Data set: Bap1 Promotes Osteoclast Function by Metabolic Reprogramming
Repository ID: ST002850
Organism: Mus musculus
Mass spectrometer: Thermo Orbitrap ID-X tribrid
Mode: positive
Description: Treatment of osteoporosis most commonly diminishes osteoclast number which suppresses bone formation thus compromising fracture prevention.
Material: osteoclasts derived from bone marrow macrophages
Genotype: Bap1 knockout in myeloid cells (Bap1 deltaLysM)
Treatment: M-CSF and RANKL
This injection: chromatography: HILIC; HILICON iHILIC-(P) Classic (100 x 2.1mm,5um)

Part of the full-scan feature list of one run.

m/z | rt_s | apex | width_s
152.071 | 435 | 1.2e4 | 238
365.207 | 435 | 1.1e4 | 53
132.066 | 435 | 9.4e3 | 305
142.948 | 435 | 8.7e3 | 28
223.075 | 437 | 2.0e4 | 12
261.037 | 437 | 1.8e4 | 10
304.161 | 437 | 1.3e4 | 15
329.157 | 437 | 1.0e4 | 19
179.107 | 437 | 7.9e3 | 34
193.134 | 437 | 6.9e3 | 55
102.091 | 437 | 6.8e3 | 21
143.118 | 437 | 6.6e3 | 42
148.060 | 439 | 5.8e4 | 35
532.187 | 439 | 3.4e4 | 12
296.098 | 439 | 3.1e4 | 13
455.090 | 439 | 2.5e4 | 10
658.356 | 439 | 1.8e4 | 10
243.026 | 439 | 1.7e4 | 10
232.140 | 439 | 1.2e4 | 15
283.019 | 439 | 1.0e4 | 13
554.079 | 439 | 9.3e3 | 10
310.113 | 439 | 8.4e3 | 19
219.005 | 439 | 7.1e3 | 8
89.071 | 439 | 6.3e3 | 49
97.040 | 439 | 5.7e3 | 52
631.150 | 441 | 7.0e4 | 8
545.275 | 441 | 4.6e4 | 11
338.065 | 441 | 4.0e4 | 10
321.177 | 441 | 3.2e4 | 10
298.097 | 441 | 2.5e4 | 39
493.768 | 441 | 1.7e4 | 8
303.048 | 441 | 1.5e4 | 10
510.194 | 441 | 1.2e4 | 12
467.247 | 441 | 1.1e4 | 12
423.233 | 441 | 1.1e4 | 10
473.265 | 441 | 1.0e4 | 88
369.224 | 441 | 8.3e3 | 15
180.138 | 441 | 7.8e3 | 40
344.228 | 441 | 6.6e3 | 23
332.331 | 441 | 6.6e3 | 49
114.103 | 441 | 6.3e3 | 13
313.176 | 441 | 6.1e3 | 26
360.140 | 441 | 6.0e3 | 8
137.107 | 441 | 5.8e3 | 40
589.044 | 443 | 8.4e4 | 10
176.093 | 443 | 6.5e4 | 23
142.086 | 443 | 5.7e4 | 13
233.915 | 443 | 3.4e4 | 36
363.853 | 443 | 2.7e4 | 11
611.026 | 443 | 1.7e4 | 10
172.116 | 443 | 1.3e4 | 65
262.151 | 443 | 1.2e4 | 13
495.220 | 443 | 1.1e4 | 8
99.092 | 443 | 8.4e3 | 66
567.062 | 445 | 8.0e4 | 10
422.036 | 445 | 5.8e4 | 10
651.096 | 445 | 2.8e4 | 11
166.097 | 445 | 1.9e4 | 102
248.114 | 445 | 1.7e4 | 8
226.180 | 445 | 1.4e4 | 244
298.137 | 445 | 1.1e4 | 13
147.984 | 445 | 8.0e3 | 80
188.070 | 445 | 7.8e3 | 34
138.103 | 445 | 7.4e3 | 17
187.108 | 445 | 7.2e3 | 48
115.087 | 447 | 1.1e5 | 82
358.221 | 447 | 2.9e4 | 9
222.149 | 447 | 1.6e4 | 124
250.093 | 447 | 1.6e4 | 13
930.120 | 447 | 1.5e4 | 8
140.082 | 447 | 9.2e3 | 73
144.102 | 447 | 8.6e3 | 13
156.102 | 447 | 6.8e3 | 28
346.125 | 447 | 6.8e3 | 11
162.009 | 447 | 6.0e3 | 40
186.124 | 447 | 4.9e3 | 11
163.098 | 447 | 4.8e3 | 30
727.123 | 449 | 1.5e5 | 9
114.066 | 449 | 9.4e4 | 30
291.130 | 449 | 8.6e4 | 9
204.134 | 449 | 5.2e4 | 11
365.062 | 449 | 4.5e4 | 9
287.146 | 449 | 4.4e4 | 11
173.479 | 449 | 3.0e4 | 41
474.275 | 449 | 2.4e4 | 8
749.105 | 449 | 2.4e4 | 8
133.063 | 449 | 2.2e4 | 48
147.113 | 449 | 2.2e4 | 13
442.043 | 449 | 2.1e4 | 11
366.096 | 449 | 1.6e4 | 8
145.134 | 449 | 1.5e4 | 161
566.354 | 449 | 1.4e4 | 17
153.041 | 449 | 1.3e4 | 8
149.082 | 449 | 1.0e4 | 30
575.153 | 449 | 9.9e3 | 8
199.180 | 449 | 9.3e3 | 38
464.024 | 449 | 9.2e3 | 9
125.082 | 449 | 8.7e3 | 89
247.140 | 449 | 8.5e3 | 8
186.016 | 449 | 8.4e3 | 8
